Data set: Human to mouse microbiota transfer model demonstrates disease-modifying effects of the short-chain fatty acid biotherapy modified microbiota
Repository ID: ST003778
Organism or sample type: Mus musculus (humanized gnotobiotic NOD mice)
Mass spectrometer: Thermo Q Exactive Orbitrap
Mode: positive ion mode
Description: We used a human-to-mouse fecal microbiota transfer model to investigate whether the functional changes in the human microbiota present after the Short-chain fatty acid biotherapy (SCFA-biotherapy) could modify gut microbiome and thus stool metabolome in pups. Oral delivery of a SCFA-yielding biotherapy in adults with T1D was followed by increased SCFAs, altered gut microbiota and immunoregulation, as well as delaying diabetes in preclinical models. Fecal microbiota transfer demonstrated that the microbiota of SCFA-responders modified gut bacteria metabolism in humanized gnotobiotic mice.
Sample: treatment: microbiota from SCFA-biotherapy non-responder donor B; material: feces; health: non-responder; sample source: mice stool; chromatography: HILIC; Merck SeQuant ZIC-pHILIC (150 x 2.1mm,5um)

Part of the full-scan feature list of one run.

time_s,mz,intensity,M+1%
814,245.0640,1.4e6,-
814,335.0950,1.1e6,-
814,265.1185,1.1e6,-
815,364.1992,4.4e6,-
815,296.1608,4.1e6,-
815,202.1193,2.6e6,-
815,394.1624,1.4e6,-
816,325.1760,2.8e6,-
817,360.1667,5.3e6,-
817,361.2085,1.5e6,-
817,325.1011,1.1e6,-
817,247.0796,1.1e6,-
817,397.2450,1.1e6,-
818,118.0865,3.6e6,-
818,399.1373,2.7e6,-
818,326.1716,2.4e6,-
818,360.2250,1.9e6,-
818,287.1434,1.6e6,-
818,244.1297,1.5e6,-
818,192.1239,1.2e6,-
819,164.0922,4.0e6,-
819,243.1457,3.7e6,-
819,240.0979,1.7e6,-
819,288.1206,1.6e6,-
819,360.0706,1.3e6,-
820,248.1248,2.1e6,-
820,254.0779,1.9e6,-
820,234.1091,1.2e6,-
821,377.1555,4.1e6,-
821,282.1450,1.5e6,-
821,305.0782,1.3e6,-
821,385.1611,1.2e6,-
822,284.1253,2.3e6,-
822,384.2134,2.2e6,26
822,135.0556,1.1e6,-
823,378.1772,4.9e6,-
823,348.0708,3.7e6,14
823,150.0765,2.4e6,-
823,328.1389,1.5e6,-
823,394.1980,1.1e6,-
